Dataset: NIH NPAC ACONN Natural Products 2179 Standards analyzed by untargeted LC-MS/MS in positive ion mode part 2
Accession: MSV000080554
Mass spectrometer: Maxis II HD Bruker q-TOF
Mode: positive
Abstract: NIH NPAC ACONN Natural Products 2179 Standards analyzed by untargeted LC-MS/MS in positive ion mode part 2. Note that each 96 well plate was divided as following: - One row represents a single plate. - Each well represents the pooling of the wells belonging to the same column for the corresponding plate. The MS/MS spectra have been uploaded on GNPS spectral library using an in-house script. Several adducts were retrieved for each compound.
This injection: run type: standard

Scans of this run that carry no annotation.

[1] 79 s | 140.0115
strong (>30%): 78.996 97.009 99.002
medium (5-30%): 86.958 88.995 90.984 98.023 98.980 102.992 107.963 109.977 110.010 118.018 119.015 122.968 125.002 125.973 129.969

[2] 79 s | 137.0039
strong (>30%): 86.993 95.009 95.999
medium (5-30%): 71.931 76.057 76.998 77.987 80.011 86.004 88.995 103.990 104.012 108.009 116.006 118.003 125.010
weak (<5%): 94.975 109.015

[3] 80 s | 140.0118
strong (>30%): 80.995 97.007 99.003 110.009 117.015 124.966
medium (5-30%): 78.004 78.959 78.997 88.992 101.993 106.990 108.991 119.018 120.027 122.967 124.947 126.998

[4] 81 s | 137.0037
strong (>30%): 86.003 86.993 95.009 95.999 104.015
medium (5-30%): 76.996 77.986 87.929 88.001 97.001 108.012 116.007 120.965 125.013
weak (<5%): 72.937 81.013 87.868 123.947

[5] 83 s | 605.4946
strong (>30%): 152.949 155.934 170.959 545.489
medium (5-30%): 137.923 171.961 188.969 247.932 321.927 489.455 536.483 544.984 545.990 546.488 565.964 566.488 575.490 576.493

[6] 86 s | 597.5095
strong (>30%): 528.497
medium (5-30%): 154.987 170.961 247.932 451.491 451.960 453.950 454.933 492.752 498.480 498.509 519.491 519.999 529.000 537.509 545.490 565.965 566.938

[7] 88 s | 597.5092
strong (>30%): 528.496
medium (5-30%): 136.978 154.961 155.932 172.998 250.913 395.483 433.479 498.503 507.501 519.490 528.997 529.497 537.500 565.932
weak (<5%): 484.969 519.999 536.481

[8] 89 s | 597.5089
strong (>30%): 528.501
medium (5-30%): 95.012 150.966 155.936 172.996 389.951 395.486 451.496 472.476 507.501 519.494 520.011 528.985 529.498 530.032 537.503 538.001 545.954

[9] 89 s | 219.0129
strong (>30%): 143.985 159.008
medium (5-30%): 97.009 110.985 140.996 152.968 163.996 200.999 219.013
weak (<5%): 88.965 89.998 99.002 142.973 145.978 161.952 176.105 176.972 180.984

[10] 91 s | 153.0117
strong (>30%): 78.998 97.008
medium (5-30%): 79.019 88.963 88.992 96.939 101.014 104.994 108.990 109.017 110.018 114.011 118.016 123.008 123.978 140.982 141.018 141.988

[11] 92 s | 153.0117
strong (>30%): 78.995 97.007 123.009 140.981 141.018
medium (5-30%): 79.021 90.948 90.979 101.015 102.014 104.996 109.011 110.019 118.017 120.991 123.976 139.000 141.986

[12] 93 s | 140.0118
strong (>30%): 97.007 99.005 124.965
medium (5-30%): 76.956 78.996 79.015 80.991 81.058 86.992 88.992 106.975 115.016 117.015 118.992 121.993 122.987 125.957 125.975

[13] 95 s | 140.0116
strong (>30%): 78.997 97.008 124.966
medium (5-30%): 80.991 99.003 106.010 109.981 110.011 118.990 125.977
weak (<5%): 76.962 88.000 88.988 98.974 104.929 112.023 122.941 122.971

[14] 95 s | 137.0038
strong (>30%): 86.993 95.010 95.999
medium (5-30%): 76.999 77.987 79.020 86.001 104.013 107.992 116.005 125.011
weak (<5%): 71.929 72.990 77.972 87.101 87.994 97.008 102.953

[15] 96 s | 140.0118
strong (>30%): 78.997 97.008 99.004
medium (5-30%): 80.024 80.992 87.998 88.993 104.013 104.958 107.945 107.966 108.990 109.012 123.012 124.965 125.030 125.980 129.956

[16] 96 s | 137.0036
strong (>30%): 86.003 86.992 95.009 95.998 104.015
medium (5-30%): 77.989 78.090 86.915 87.014 87.928 88.001 90.931 97.007 100.940 102.952 110.004 116.008 134.925

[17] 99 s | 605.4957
strong (>30%): 152.949 170.959 545.490
medium (5-30%): 155.936 171.959 173.943 188.969 321.931 527.468 545.995 546.494 566.487 575.494
weak (<5%): 137.922 172.954 247.931 453.944 565.977

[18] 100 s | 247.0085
strong (>30%): 143.014 143.985 153.896 159.009 171.904 186.928 187.002
medium (5-30%): 90.903 108.913 125.002 125.971 140.996 144.931 168.918 168.993 189.919 204.939
weak (<5%): 153.975

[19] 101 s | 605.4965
strong (>30%): 152.948 170.958 545.489
medium (5-30%): 150.946 155.935 171.957 172.954 173.945 175.988 188.969 245.936 247.931 545.997 546.494 547.487 565.973 575.491 575.993

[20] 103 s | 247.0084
strong (>30%): 143.011 143.984 159.007 168.992 171.905 186.928 187.002
medium (5-30%): 79.016 90.903 118.909 124.999 125.973 140.996 142.977 153.895 161.995 168.917 189.917

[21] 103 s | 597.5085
strong (>30%): 519.492 528.499
medium (5-30%): 136.973 170.958 172.996 207.009 229.922 348.979 418.303 451.501 452.000 498.496 507.504 521.490 529.524 537.505 545.965
weak (<5%): 545.497

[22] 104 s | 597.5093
strong (>30%): 528.497
medium (5-30%): 136.973 152.948 154.987 170.958 185.952 247.927 319.935 451.494 507.500 519.493 528.998 529.500 537.508 545.486 565.964 566.954
weak (<5%): 520.508

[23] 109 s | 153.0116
strong (>30%): 78.997 97.007 123.009 140.979 141.020
medium (5-30%): 76.963 101.016 104.994 108.991 109.012 110.021 118.017 126.999 139.002 141.987 142.996
weak (<5%): 90.979 132.012

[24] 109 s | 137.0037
strong (>30%): 77.987 86.003 86.993 95.010 95.999 104.014
medium (5-30%): 87.927 97.004 109.982 116.007
weak (<5%): 76.998 78.980 80.012 87.073 97.095 102.954 108.012 125.014

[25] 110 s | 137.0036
strong (>30%): 86.992 95.009 95.999 104.015
medium (5-30%): 76.999 77.986 86.003 97.005 102.954 116.005 125.012
weak (<5%): 72.992 74.011 79.023 86.088 105.016 106.999 109.006

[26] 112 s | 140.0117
strong (>30%): 78.996 97.008 99.003
medium (5-30%): 80.992 88.991 95.968 95.990 101.999 104.015 108.962 109.977 117.009 119.014 122.971 124.002 124.968 125.971 127.959

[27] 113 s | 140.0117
strong (>30%): 97.006 99.004
medium (5-30%): 77.982 78.996 80.994 86.993 88.993 90.977 92.975 104.017 105.994 108.970 110.006 115.018 118.996 124.964 125.972 127.974

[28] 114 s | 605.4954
strong (>30%): 152.948 170.958 545.488 545.992
medium (5-30%): 137.923 150.953 155.934 171.958 173.947 188.968 247.935 299.935 527.480 536.478 544.501 566.494 575.496 575.997

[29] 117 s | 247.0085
strong (>30%): 143.012 159.007 171.905 186.929 187.003
medium (5-30%): 90.903 97.007 125.003 125.972 140.994 143.985 153.894 161.007 168.918 168.992 189.915
weak (<5%): 99.002 204.940

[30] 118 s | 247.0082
strong (>30%): 143.012 159.007 171.904 186.928 187.002
medium (5-30%): 90.902 125.002 140.996 143.984 153.895 168.919 168.992 189.913
weak (<5%): 97.009 99.004 171.976 204.938 219.928

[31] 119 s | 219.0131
strong (>30%): 143.985 159.008
medium (5-30%): 78.992 86.004 89.039 97.009 97.997 98.995 133.006 140.997 141.056 144.986 145.979 158.954 161.992 189.924 219.012
weak (<5%): 129.016

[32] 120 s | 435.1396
strong (>30%): 237.028 279.040 435.138
medium (5-30%): 98.976 116.987 146.996 175.032 177.005 189.008 201.007 219.018 232.060 241.069 255.037 261.028 354.108 361.085 375.098

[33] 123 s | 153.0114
strong (>30%): 78.997 90.982 97.007 101.013 123.008 140.978 141.017 141.987
medium (5-30%): 79.020 88.965 90.949 104.974 104.994 108.951 110.019 118.018 132.014 150.964

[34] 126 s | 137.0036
strong (>30%): 77.988 86.003 86.993 95.008 95.999 104.014
medium (5-30%): 76.997 79.020 94.984 97.006 99.004 107.991 116.006
weak (<5%): 87.929 102.956 109.002 117.001 118.946

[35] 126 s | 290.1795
strong (>30%): 124.113 290.176
medium (5-30%): 93.071 103.055 105.045 142.125
weak (<5%): 70.060 91.055 95.054 96.082 98.100 108.085 140.103 148.984 155.892 167.962 231.008 260.167

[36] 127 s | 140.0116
strong (>30%): 78.997 97.008 99.004
medium (5-30%): 80.996 88.987 89.954 89.993 90.989 96.948 106.998 110.009 111.004 112.001 117.001 118.015 124.964 126.981 131.997

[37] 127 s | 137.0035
strong (>30%): 86.992 95.010 95.999 104.015
medium (5-30%): 77.986 86.004 97.003 116.006
weak (<5%): 74.013 87.996 99.007 102.954 105.017 107.989 108.011 119.918 120.965 125.011

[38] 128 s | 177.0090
strong (>30%): 86.003 95.009 96.004 104.015
medium (5-30%): 77.989 86.999 87.997 105.012 107.999 108.996 116.007 117.004 118.000 125.011 126.010 146.011 147.007
weak (<5%): 76.996

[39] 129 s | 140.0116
strong (>30%): 78.998 80.990 97.007 99.004 124.965
medium (5-30%): 79.022 88.993 90.989 98.000 100.995 101.995 106.971 115.023 118.016 118.993 125.002 125.964 134.962

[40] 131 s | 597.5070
strong (>30%): 528.502 528.997
medium (5-30%): 136.974 152.947 154.986 172.995 395.999 460.489 507.504 519.494 537.508 565.976
weak (<5%): 150.957 161.037 463.672 472.489 480.491 529.498

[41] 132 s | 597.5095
strong (>30%): 519.497 528.499 529.000
medium (5-30%): 136.078 154.989 170.958 265.945 321.924 451.496 453.954 499.002 507.501 519.996 529.494 537.508 546.001 565.952 566.954

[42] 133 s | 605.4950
strong (>30%): 152.947 170.958 545.494
medium (5-30%): 123.990 137.925 155.935 168.964 173.947 175.946 175.987 188.969 545.998 546.498 565.953 566.480 567.005 575.490 576.487

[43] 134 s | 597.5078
strong (>30%): 528.497 529.000
medium (5-30%): 152.946 154.985 221.014 321.934 442.487 451.492 489.468 498.991 507.510 519.497 519.722 529.507 537.500 545.953 565.975 566.969

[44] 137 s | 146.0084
strong (>30%): 72.936 86.001 86.991 90.947 95.009 96.003 104.014 116.909 134.922
medium (5-30%): 88.969 107.952 108.960 116.003 117.913 118.914 125.965 135.922 138.953

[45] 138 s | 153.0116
strong (>30%): 78.996 97.007 104.995 140.981 141.015
medium (5-30%): 79.020 90.978 101.015 108.992 109.013 110.021 115.020 118.015 120.024 122.971 123.010 139.001 141.992

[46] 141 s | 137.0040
strong (>30%): 86.992 95.010 95.999 104.015
medium (5-30%): 77.000 77.986 86.003 87.998 97.004 102.954 125.013
weak (<5%): 80.012 85.871 100.984 108.011 116.003 116.152 118.947

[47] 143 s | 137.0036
strong (>30%): 86.003 86.992 95.009 96.000 104.015
medium (5-30%): 77.988 87.996 96.999 99.005 116.005 125.011
weak (<5%): 78.997 87.062 92.996 102.953 105.002 108.977 110.015

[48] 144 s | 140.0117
strong (>30%): 80.993 97.007 99.002
medium (5-30%): 76.963 78.996 79.021 88.995 89.993 92.989 93.981 109.001 110.009 117.015 118.993 119.014 124.966 125.974 128.970

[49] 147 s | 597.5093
strong (>30%): 519.497 528.498
medium (5-30%): 80.934 154.990 155.930 170.962 173.000 221.005 229.959 265.944 339.926 433.954 451.494 453.951 467.752 529.006 529.492 537.503

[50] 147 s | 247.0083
strong (>30%): 143.013 143.984 153.894 159.008 168.918 171.905 186.930 187.002
medium (5-30%): 90.902 99.004 108.915 125.001 126.926 140.995 168.994 189.915 204.938
weak (<5%): 87.908

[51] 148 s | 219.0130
strong (>30%): 143.984 159.009
medium (5-30%): 99.003 125.970 140.997 142.978 143.930 145.989 155.970 158.965 201.004 219.009
weak (<5%): 97.008 100.947 116.927 122.985 132.959 161.004

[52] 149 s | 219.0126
strong (>30%): 143.983 159.007
medium (5-30%): 97.006 99.002 122.986 134.954 140.997 143.930 158.959 161.997
weak (<5%): 105.964 125.974 127.015 128.006 145.982 149.933 161.008 200.994

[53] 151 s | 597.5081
strong (>30%): 528.498
medium (5-30%): 136.977 154.984 168.981 173.000 321.929 472.496 507.500 519.491 519.991 529.003 537.501 545.973 565.966
weak (<5%): 273.150 516.494 528.734 529.481

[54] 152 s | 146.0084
strong (>30%): 95.010 116.008 134.919
medium (5-30%): 70.951 72.936 77.987 86.002 86.976 87.000 88.970 89.944 90.945 95.997 104.013 108.959 123.921 124.986 130.063

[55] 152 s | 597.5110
strong (>30%): 519.492 528.500
medium (5-30%): 136.979 154.987 170.962 173.000 278.961 319.052 321.937 395.483 442.488 451.463 498.493 507.507 519.997 529.002 529.501 537.503

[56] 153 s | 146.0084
strong (>30%): 86.992 90.949 95.008 104.015
medium (5-30%): 72.936 86.005 88.969 96.003 106.923 108.960 116.005 116.914 117.913 124.991 125.012 125.988 134.924 136.917

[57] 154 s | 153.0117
strong (>30%): 78.995 97.007
medium (5-30%): 72.937 74.930 76.931 79.022 101.014 104.957 104.994 106.976 108.938 109.011 110.019 123.008 136.970 140.977 141.015 142.984

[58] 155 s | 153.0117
strong (>30%): 97.007 141.016
medium (5-30%): 78.996 88.966 88.989 89.902 90.979 92.015 93.002 101.013 104.996 109.012 110.018 111.015 118.018 132.014 140.982 141.994

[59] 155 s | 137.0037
strong (>30%): 86.004 86.992 95.009 95.998 104.015
medium (5-30%): 77.987 87.997 97.005 109.006 116.004
weak (<5%): 76.998 85.972 87.928 90.104 108.010 125.013 125.091 134.979

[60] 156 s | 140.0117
strong (>30%): 80.993 97.008 99.004 124.964
medium (5-30%): 78.997 88.988 92.989 97.992 101.996 109.982 110.984 117.014 119.015 122.949 122.972 123.994 127.952 131.996

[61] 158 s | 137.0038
strong (>30%): 77.988 86.993 95.009 95.998 104.014
medium (5-30%): 74.974 86.004 87.927 97.004 116.007 125.011
weak (<5%): 80.015 88.000 89.951 93.042 95.128 105.004 107.000

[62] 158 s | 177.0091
strong (>30%): 95.009 104.015
medium (5-30%): 86.003 86.998 96.004 97.005 105.012 108.996 116.006 117.005 117.999 125.012 126.011 147.006
weak (<5%): 87.999 91.055 97.998 107.003

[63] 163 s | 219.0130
strong (>30%): 159.008
medium (5-30%): 78.997 97.005 99.004 122.986 140.996 143.984
weak (<5%): 90.001 90.891 101.019 145.966 149.999 152.972 157.012 158.953 161.132 161.926 219.010

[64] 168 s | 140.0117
strong (>30%): 97.008 99.004 124.967
medium (5-30%): 78.995 80.992 88.992 97.994 99.994 106.965 110.008 111.025 117.011 120.014 122.946 124.999
weak (<5%): 119.016 120.954 125.961

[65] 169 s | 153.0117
strong (>30%): 97.007 110.019 140.981 141.016
medium (5-30%): 74.917 78.999 88.991 90.872 90.930 90.954 92.979 93.958 101.014 104.994 106.970 123.008 139.000 141.984

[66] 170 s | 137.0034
strong (>30%): 86.992 95.008 95.999 104.014
medium (5-30%): 77.989 80.006 86.004 87.991 95.962 97.006 100.991 102.951 108.010 116.006
weak (<5%): 76.998 78.074 105.009 106.997

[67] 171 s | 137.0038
strong (>30%): 86.004 86.993 95.009 95.999 104.016
medium (5-30%): 77.988 87.929 87.997 97.004 103.992 108.013 116.005 125.012
weak (<5%): 99.005 100.005 102.952 105.004 120.964

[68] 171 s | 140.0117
strong (>30%): 97.008 99.004
medium (5-30%): 78.997 79.018 80.992 88.989 90.991 108.994 109.010 109.977 113.027 117.018 119.014 122.970 124.964 125.975 128.939 129.968

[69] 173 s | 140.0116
strong (>30%): 80.991 97.008 99.002 124.963 125.968
medium (5-30%): 75.957 77.987 79.002 88.993 96.992 101.994 104.963 107.965 109.964 110.959 117.000 125.031 127.955

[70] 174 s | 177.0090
strong (>30%): 95.010 96.007 104.015
medium (5-30%): 86.003 86.999 87.996 97.003 105.013 116.006 117.005 118.001 125.011 126.009 147.007
weak (<5%): 91.056 108.995 119.988 146.008

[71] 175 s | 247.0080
strong (>30%): 143.012 143.984 153.894 159.008 168.919 171.906 186.930 187.003
medium (5-30%): 90.904 108.913 118.907 125.001 126.924 140.996 168.993 189.915 204.938
weak (<5%): 127.990

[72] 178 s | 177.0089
strong (>30%): 86.003 95.009 104.014
medium (5-30%): 76.997 77.989 86.996 96.007 97.003 105.013 108.995 116.006 117.004 126.009 146.007 147.006
weak (<5%): 87.993 91.055 118.001

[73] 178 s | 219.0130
strong (>30%): 143.985 159.008
medium (5-30%): 99.006 122.985 125.970 137.019 140.996 142.978 144.026 158.957 161.005 219.012
weak (<5%): 80.992 97.007 127.956 145.982 160.970 201.000

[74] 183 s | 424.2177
strong (>30%): 424.215
medium (5-30%): 190.085 243.160 336.129 392.182
weak (<5%): 79.019 131.051 143.072 147.066 186.086 188.110 242.152 246.144 275.108 363.143 365.131 368.152 393.198
